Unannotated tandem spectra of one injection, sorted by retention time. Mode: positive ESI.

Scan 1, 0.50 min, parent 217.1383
72.051  100 | 116.045  28 | 70.034  12 | 85.000  3 | 73.055  2 | 118.059  2

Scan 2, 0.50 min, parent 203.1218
86.068  100 | 158.096  30 | 98.070  17 | 70.035  13 | 144.079  11 | 84.050  9 | 116.047  8 | 115.028  6 | 158.073  6 | 112.025  6 | 130.042  5 | 81.004  5 | 157.054  5 | 82.038  5 | 175.103  5 | 142.064  5 | 138.980  5 | 87.070  5 | 98.033  5 | 105.017  5 | 130.063  4

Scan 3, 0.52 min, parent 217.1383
72.050  100 | 116.046  25 | 70.035  15 | 73.054  5 | 118.060  2

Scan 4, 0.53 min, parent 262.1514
85.000  100 | 144.080  19 | 262.152  19 | 144.043  9 | 103.013  8 | 86.067  8 | 86.003  8 | 203.073  7 | 84.017  4 | 159.044  4 | 120.054  4 | 145.026  3 | 101.032  3 | 185.057  2

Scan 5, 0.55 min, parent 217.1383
72.051  100 | 116.045  57 | 86.069  36 | 70.034  26 | 132.079  10 | 173.108  9 | 73.054  8 | 128.083  6 | 117.048  3 | 107.022  3 | 60.014  2 | 84.051  2 | 85.000  2

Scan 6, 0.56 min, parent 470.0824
238.002  100 | 219.990  92 | 192.978  82 | 191.993  53 | 220.973  52 | 305.996  50 | 277.999  40 | 164.981  38 | 201.978  27 | 147.999  25 | 250.002  24 | 341.035  21 | 120.986  21 | 305.011  18 | 323.021  18 | 239.003  17 | 395.048  15 | 140.977  14 | 120.056  14 | 277.013  12 | 175.997  11 | 193.980  10

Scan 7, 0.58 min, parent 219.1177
86.068  100 | 132.079  32 | 72.050  27 | 173.108  13 | 128.082  12 | 158.041  10 | 132.019  8 | 60.014  7 | 69.038  7 | 91.026  5 | 110.072  5 | 157.055  4 | 70.034  4 | 130.042  4 | 109.038  4 | 93.042  4 | 70.950  4 | 146.974  4 | 86.037  3

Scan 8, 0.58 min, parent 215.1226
116.046  100 | 72.050  58 | 70.034  19 | 84.930  9 | 117.052  5 | 86.069  5 | 91.026  4 | 110.047  3 | 118.895  3 | 124.967  3 | 69.041  3 | 160.991  2 | 109.039  2 | 144.995  2 | 128.039  2

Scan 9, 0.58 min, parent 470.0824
219.990  100 | 238.002  93 | 192.978  69 | 191.994  47 | 305.995  43 | 220.976  36 | 277.999  36 | 164.980  31 | 201.978  22 | 323.022  21 | 341.034  20 | 250.003  19 | 148.000  18 | 120.986  17 | 305.010  15 | 395.047  15 | 140.978  14 | 239.006  14 | 173.983  10 | 193.983  10 | 175.998  9 | 307.000  9

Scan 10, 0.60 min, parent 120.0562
103.028  100 | 91.026  46 | 77.008  39 | 105.018  17 | 95.021  14 | 78.013  12 | 104.032  12 | 79.026  7 | 80.022  7 | 120.056  7 | 118.042  5

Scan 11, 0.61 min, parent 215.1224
116.046  100 | 72.050  45 | 70.035  28 | 86.067  9 | 139.016  5 | 194.981  4 | 128.081  4 | 150.985  4 | 122.036  4 | 110.047  3 | 84.932  3 | 175.007  3 | 184.994  3 | 123.055  3 | 138.985  3 | 92.968  3

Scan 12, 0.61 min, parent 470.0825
238.002  100 | 219.989  85 | 192.977  70 | 191.993  52 | 220.977  44 | 278.000  44 | 305.994  42 | 164.980  34 | 201.980  27 | 140.978  25 | 341.033  24 | 395.046  23 | 305.013  21 | 175.997  18 | 250.002  17 | 323.025  17 | 120.986  16 | 147.999  15 | 135.998  15 | 239.005  14 | 277.011  10 | 242.086  9

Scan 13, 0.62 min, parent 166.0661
120.056  100 | 103.028  86 | 121.059  12 | 93.042  9 | 77.009  8 | 91.027  8 | 105.018  7 | 104.031  7 | 79.025  3 | 95.022  3 | 119.049  2

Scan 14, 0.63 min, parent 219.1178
86.068  100 | 132.079  40 | 124.051  35 | 173.109  23 | 90.028  11 | 97.997  11 | 202.091  10 | 113.034  9 | 95.022  8 | 142.064  7 | 60.012  6 | 175.015  6 | 158.041  6 | 103.048  5 | 184.077  5 | 69.996  5 | 130.043  4 | 157.006  4 | 166.067  4 | 83.020  4 | 128.083  4 | 116.009  4

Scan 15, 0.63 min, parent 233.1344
86.068  100 | 74.030  78 | 132.077  30 | 187.126  21 | 142.100  20 | 169.113  11 | 168.997  7 | 212.991  6 | 110.069  6 | 113.045  6 | 171.067  6 | 98.947  6 | 194.973  5 | 186.092  5 | 84.016  5 | 138.981  5 | 69.040  5 | 86.003  5 | 109.001  4 | 95.020  4 | 126.106  4 | 120.056  4

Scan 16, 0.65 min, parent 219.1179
86.068  100 | 124.052  36 | 132.078  31 | 90.027  18 | 97.997  17 | 95.022  15 | 173.109  14 | 184.077  10 | 202.091  8 | 175.014  8 | 96.054  8 | 142.063  7 | 69.997  7 | 60.013  7 | 120.055  6 | 111.019  5 | 116.010  4 | 128.084  4 | 113.034  4 | 72.013  4 | 172.079  4 | 126.032  4

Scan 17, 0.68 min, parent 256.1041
85.000  100 | 94.986  20 | 256.104  11 | 144.080  11 | 197.027  9 | 86.003  6 | 129.053  3 | 110.045  3 | 86.068  2

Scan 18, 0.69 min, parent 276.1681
85.000  100 | 174.083  51 | 159.045  28 | 86.068  25 | 276.166  19 | 95.033  15 | 144.081  11 | 157.112  9 | 169.114  8 | 141.080  7 | 216.096  6 | 86.003  4 | 136.053  4 | 127.976  4 | 113.080  4 | 218.121  4 | 157.056  4 | 215.122  3 | 91.027  3 | 100.012  3 | 144.058  3 | 124.051  3

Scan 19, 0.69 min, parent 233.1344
85.000  100 | 120.056  62 | 86.068  44 | 74.031  33 | 132.078  21 | 103.027  14 | 173.060  14 | 144.081  11 | 142.100  11 | 86.003  10 | 187.125  8 | 84.014  6 | 141.114  5 | 233.134  5 | 101.047  4 | 93.041  4 | 87.074  4 | 145.081  3 | 169.111  3 | 84.933  3 | 98.951  3 | 96.054  3

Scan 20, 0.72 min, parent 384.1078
252.058  100 | 162.057  20 | 192.033  15 | 234.047  15 | 188.038  14 | 136.039  12 | 206.050  12 | 253.061  10 | 163.059  2 | 148.040  2

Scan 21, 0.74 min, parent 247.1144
141.079  100 | 86.068  96 | 113.082  68 | 109.998  50 | 166.066  43 | 88.011  37 | 132.078  35 | 156.082  25 | 201.106  19 | 69.998  14 | 187.087  10 | 212.075  9 | 138.068  8 | 87.070  7 | 184.077  7 | 124.014  7 | 100.013  6 | 85.010  6 | 97.997  6 | 155.096  6 | 183.095  6 | 84.016  5

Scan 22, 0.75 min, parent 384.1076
252.059  100 | 162.057  20 | 136.039  14 | 234.047  14 | 192.033  13 | 188.038  13 | 206.050  12 | 253.060  10 | 384.109  2 | 163.061  2

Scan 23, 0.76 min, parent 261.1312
84.016  100 | 86.068  68 | 132.078  44 | 197.111  28 | 102.028  23 | 243.118  6 | 144.043  5 | 152.085  5 | 129.043  4 | 87.071  4 | 198.114  3 | 113.045  3 | 141.041  3 | 85.019  3 | 85.000  2

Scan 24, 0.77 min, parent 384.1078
252.058  100 | 162.056  27 | 188.038  19 | 234.047  18 | 206.050  18 | 192.033  15 | 136.039  13 | 253.061  10 | 213.105  4 | 120.057  4 | 163.058  3 | 384.109  3 | 254.063  2 | 193.039  2 | 116.046  2 | 148.040  2

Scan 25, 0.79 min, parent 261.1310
84.015  100 | 86.068  57 | 197.110  38 | 132.078  35 | 102.028  20 | 243.122  6 | 129.043  5 | 152.088  4 | 85.019  4 | 198.117  3 | 103.032  3 | 141.041  3 | 144.043  3 | 113.043  2 | 133.084  2 | 231.026  2

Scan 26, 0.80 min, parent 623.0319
623.031  100 | 540.004  76 | 477.986  32 | 558.014  21 | 393.964  15 | 475.991  14 | 455.982  11 | 415.968  9 | 541.009  8 | 331.945  8 | 413.970  8 | 351.952  6 | 289.932  5 | 457.979  5

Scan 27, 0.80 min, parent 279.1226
136.053  100 | 116.045  31 | 91.026  21 | 119.024  21 | 141.080  13 | 84.999  12 | 169.113  12 | 215.122  10 | 70.034  8 | 113.081  8 | 86.068  5 | 86.001  5 | 120.056  5 | 137.057  5 | 147.022  4 | 95.032  4 | 197.108  4 | 84.015  4 | 107.023  3 | 105.045  3 | 95.058  3 | 152.086  3

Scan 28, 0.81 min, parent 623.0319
623.032  100 | 540.005  80 | 477.985  28 | 558.015  26 | 475.989  18 | 393.963  18 | 455.983  15 | 413.972  12 | 415.966  11 | 331.944  8 | 541.007  8 | 351.952  6 | 289.932  5 | 457.976  5 | 353.947  4 | 329.949  4

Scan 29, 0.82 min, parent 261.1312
84.015  100 | 86.068  46 | 132.078  43 | 102.029  27 | 197.110  17 | 84.998  13 | 231.025  10 | 243.119  9 | 116.048  8 | 141.042  8 | 155.060  5 | 86.034  4 | 95.058  4 | 120.058  4 | 162.056  4 | 130.066  4 | 144.957  4 | 87.071  4 | 227.118  4 | 168.992  3 | 167.065  3

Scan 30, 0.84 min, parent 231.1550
86.068  100 | 84.999  48 | 116.045  19 | 69.039  15 | 70.034  12 | 144.081  5 | 87.071  4 | 86.003  3 | 72.050  3

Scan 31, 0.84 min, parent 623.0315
623.032  100 | 540.005  74 | 477.987  26 | 558.013  22 | 475.990  16 | 393.964  15 | 455.983  12 | 415.966  10 | 541.005  9 | 413.969  8 | 331.944  7 | 351.952  6 | 457.978  5 | 289.933  4 | 353.947  4

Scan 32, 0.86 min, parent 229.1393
86.068  100 | 116.046  91 | 70.034  45 | 85.000  9 | 69.039  6 | 87.071  4 | 229.137  3 | 117.049  3 | 72.051  3 | 71.041  2 | 84.051  2

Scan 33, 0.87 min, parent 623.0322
623.031  100 | 540.004  88 | 477.986  33 | 558.016  27 | 393.963  19 | 455.983  16 | 475.990  16 | 415.967  9 | 331.944  9 | 541.006  9 | 413.969  8 | 351.952  6 | 289.931  5 | 457.976  4 | 559.021  4

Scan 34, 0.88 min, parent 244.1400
85.000  100 | 244.140  15 | 185.062  14 | 84.053  11 | 144.080  7 | 86.003  7 | 129.081  2 | 129.053  2 | 83.020  2

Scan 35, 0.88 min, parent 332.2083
86.068  100 | 143.094  38 | 72.051  37 | 185.146  33 | 144.043  30 | 162.056  30 | 84.016  17 | 102.030  12 | 215.125  12 | 219.117  11 | 201.072  10 | 199.164  9 | 120.042  9 | 186.105  9 | 156.081  9 | 116.046  8 | 87.071  8 | 127.063  7 | 141.079  7 | 90.026  6 | 201.109  6 | 183.096  6

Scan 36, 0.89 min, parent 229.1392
116.045  100 | 86.068  88 | 70.035  43 | 72.050  42 | 69.039  7 | 117.050  4 | 132.077  3 | 87.071  3 | 85.001  3

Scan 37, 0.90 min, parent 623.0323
623.032  100 | 540.004  75 | 477.985  28 | 558.016  26 | 475.990  17 | 393.963  17 | 455.982  14 | 413.971  11 | 415.966  10 | 331.943  9 | 541.007  9 | 351.950  7 | 457.982  5 | 289.931  5 | 353.945  4

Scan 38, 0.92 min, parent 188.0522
118.040  100 | 143.050  69 | 146.038  33 | 115.029  33 | 144.058  25 | 91.026  22 | 142.043  22 | 117.034  15 | 170.039  11 | 116.033  8 | 119.043  7 | 155.039  4 | 147.040  4 | 128.028  3 | 145.062  2 | 188.052  2

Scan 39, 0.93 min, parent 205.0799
118.040  100 | 146.038  90 | 144.058  40 | 143.050  39 | 142.042  24 | 132.057  23 | 170.040  19 | 115.029  18 | 159.070  15 | 130.041  14 | 188.053  13 | 117.033  12 | 91.027  8 | 119.043  7 | 147.042  6 | 116.033  3 | 155.039  3 | 145.063  3 | 160.054  2 | 133.060  2

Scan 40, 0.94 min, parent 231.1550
86.068  100 | 116.046  68 | 70.035  32 | 72.050  27 | 87.071  6 | 117.050  6 | 69.039  2

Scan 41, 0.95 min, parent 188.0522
118.040  100 | 143.050  72 | 115.030  37 | 146.037  35 | 142.043  28 | 91.025  21 | 144.058  18 | 117.032  13 | 155.040  8 | 119.044  8 | 116.035  6 | 170.040  5 | 160.054  5 | 147.039  4 | 105.043  4 | 127.029  4 | 125.000  4 | 164.942  3 | 95.057  3 | 145.038  3 | 92.031  3 | 129.032  3

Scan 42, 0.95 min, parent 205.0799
118.041  100 | 146.038  70 | 144.058  36 | 143.051  35 | 132.057  23 | 115.029  22 | 130.041  20 | 170.041  20 | 142.043  17 | 117.041  13 | 159.070  12 | 188.052  12 | 91.027  8 | 155.041  5 | 147.040  5 | 119.044  4 | 116.031  3 | 178.030  2 | 84.932  2 | 171.043  2

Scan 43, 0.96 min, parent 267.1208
120.056  100 | 166.065  22 | 74.030  13 | 121.059  10 | 136.038  5 | 131.027  4 | 103.027  3 | 146.038  3 | 158.073  3 | 249.104  3 | 149.037  2

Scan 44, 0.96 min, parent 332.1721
187.090  100 | 217.101  52 | 86.068  48 | 142.064  47 | 144.043  30 | 127.062  26 | 116.046  22 | 162.057  21 | 72.051  16 | 130.062  16 | 184.041  13 | 148.038  12 | 142.100  10 | 102.030  10 | 159.070  10 | 169.077  9 | 70.036  9 | 170.061  7 | 218.104  7 | 219.080  6 | 152.088  6 | 199.089  6

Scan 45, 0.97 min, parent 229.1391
116.045  100 | 86.068  45 | 70.034  31 | 87.071  3 | 72.050  3 | 117.049  2

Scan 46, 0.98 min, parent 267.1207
120.056  100 | 166.067  26 | 74.030  13 | 136.040  11 | 119.047  6 | 158.040  6 | 193.030  5 | 107.023  5 | 204.049  5 | 91.026  4 | 121.066  3 | 84.051  3 | 158.073  3 | 161.003  3 | 128.040  3 | 120.018  3 | 190.023  3 | 105.043  3 | 197.085  3 | 207.051  3 | 156.055  3 | 88.079  3

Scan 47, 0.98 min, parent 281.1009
120.056  100 | 166.066  19 | 91.027  17 | 175.067  15 | 200.053  15 | 130.040  11 | 172.055  11 | 121.060  8 | 131.026  5 | 110.045  5 | 182.038  5 | 144.058  5 | 157.043  4 | 147.072  4 | 107.022  3 | 103.030  3 | 136.052  3 | 149.038  3 | 192.965  3 | 235.093  3 | 190.065  2 | 166.986  2

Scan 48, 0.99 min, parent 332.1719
86.068  100 | 187.089  80 | 217.102  58 | 155.062  28 | 116.046  28 | 70.034  27 | 130.062  26 | 142.064  26 | 134.058  23 | 84.015  21 | 199.161  18 | 127.064  17 | 102.029  17 | 144.045  15 | 173.071  15 | 203.087  14 | 72.050  12 | 218.106  12 | 187.127  11 | 162.057  11 | 142.101  11 | 168.046  11

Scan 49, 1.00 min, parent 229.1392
116.045  100 | 86.068  43 | 70.034  31 | 117.048  4 | 182.063  4 | 71.038  2

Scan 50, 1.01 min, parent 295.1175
120.056  100 | 166.066  27 | 84.016  20 | 136.039  10 | 231.096  9 | 121.060  8 | 186.076  5 | 102.028  5 | 103.028  4 | 149.037  4 | 86.068  3 | 165.034  2

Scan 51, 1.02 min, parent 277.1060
159.071  100 | 144.059  52 | 132.058  49 | 120.056  30 | 170.040  27 | 142.042  18 | 160.074  15 | 130.041  15 | 259.096  7 | 145.062  5 | 143.049  4 | 186.075  4 | 81.039  4 | 117.043  3 | 149.037  3 | 133.060  3 | 84.015  3 | 158.069  3 | 118.040  3 | 131.024  3 | 131.043  3 | 166.065  3

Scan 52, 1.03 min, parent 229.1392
116.045  100 | 86.068  46 | 70.034  40 | 182.062  6 | 117.046  5 | 71.039  4 | 72.050  4 | 95.033  3 | 94.035  3 | 136.967  3

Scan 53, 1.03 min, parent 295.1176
120.056  100 | 166.066  22 | 121.060  10 | 84.016  8 | 102.028  7 | 103.026  6 | 231.094  6 | 136.040  5 | 149.036  3 | 167.068  3

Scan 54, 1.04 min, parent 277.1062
159.071  100 | 132.058  60 | 144.059  50 | 130.041  26 | 170.038  22 | 160.074  20 | 142.041  14 | 143.047  10 | 120.054  9 | 133.060  9 | 259.094  7 | 145.063  6 | 194.920  6 | 81.040  5 | 105.044  5 | 183.896  5 | 104.042  5 | 183.014  5 | 140.964  5 | 77.008  4 | 155.062  4 | 260.098  4

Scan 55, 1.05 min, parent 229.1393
116.045  100 | 72.050  62 | 70.035  48 | 86.068  42 | 117.048  7 | 95.034  5 | 81.006  4 | 87.073  3 | 94.036  3 | 73.054  2 | 91.027  2 | 135.059  2

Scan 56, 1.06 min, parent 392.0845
289.016  100 | 348.092  30 | 243.009  21 | 245.022  15 | 290.018  13 | 271.005  12 | 244.012  8 | 199.014  8 | 198.007  6 | 228.989  5 | 144.045  5 | 291.012  4 | 173.004  4 | 174.017  4 | 132.078  4 | 86.067  4 | 349.094  4 | 162.055  3 | 102.028  3 | 196.998  3 | 201.030  3 | 230.121  3

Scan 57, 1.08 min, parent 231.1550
72.050  100 | 86.068  23 | 116.045  11 | 132.078  7 | 70.034  6 | 73.053  3

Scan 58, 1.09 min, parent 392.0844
289.016  100 | 348.091  24 | 243.007  20 | 245.023  13 | 271.005  11 | 199.015  11 | 290.021  9 | 172.000  6 | 244.011  5 | 198.008  3 | 272.005  3 | 228.991  3 | 268.994  3 | 291.015  3 | 224.996  3 | 259.078  3 | 305.014  3 | 86.068  3 | 173.009  3 | 349.094  3 | 200.022  3 | 84.015  3

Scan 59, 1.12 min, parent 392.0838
289.016  100 | 243.007  22 | 348.093  22 | 245.022  12 | 290.018  11 | 271.003  8 | 392.083  6 | 199.014  5 | 148.038  5 | 86.068  5 | 173.006  5 | 197.000  5 | 228.990  4 | 215.122  4 | 181.041  4 | 172.005  4 | 187.012  3 | 197.110  3 | 291.013  3 | 200.018  3 | 244.015  3 | 349.100  3

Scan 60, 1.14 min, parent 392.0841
289.016  100 | 348.092  30 | 243.006  16 | 271.002  16 | 290.019  13 | 245.023  12 | 199.014  10 | 259.077  9 | 216.103  9 | 148.040  8 | 150.072  7 | 215.121  7 | 102.027  6 | 309.173  6 | 349.096  5 | 228.989  5 | 305.007  5 | 198.006  5 | 244.011  5 | 268.989  5 | 291.014  5 | 168.049  4

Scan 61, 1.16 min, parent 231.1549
72.050  100 | 86.068  18 | 116.045  16 | 132.079  8 | 73.055  7 | 84.930  5 | 70.034  4 | 187.987  3 | 84.051  3 | 140.962  3 | 117.046  3 | 85.012  3 | 151.988  3 | 144.958  3

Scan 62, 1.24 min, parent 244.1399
85.000  100 | 144.078  14 | 185.061  11 | 244.138  9 | 86.070  7 | 86.004  7 | 83.020  5 | 84.933  4 | 130.057  4 | 120.058  4 | 84.057  3 | 182.977  3 | 187.058  3

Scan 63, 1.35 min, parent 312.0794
135.003  100 | 163.000  35 | 133.994  33 | 91.026  28 | 128.039  27 | 115.029  19 | 147.005  16 | 178.998  13 | 108.985  11 | 117.045  9 | 129.044  9 | 142.101  9 | 174.017  9 | 136.984  9 | 189.016  9 | 167.050  8 | 136.006  8 | 149.021  8 | 175.023  8 | 77.008  8 | 110.964  8 | 96.984  8

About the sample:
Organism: Pholiota flammans
Instrument: impact HD
This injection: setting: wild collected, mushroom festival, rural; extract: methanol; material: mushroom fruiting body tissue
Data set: Mount Pisgah Mushrooms 2019 Samples
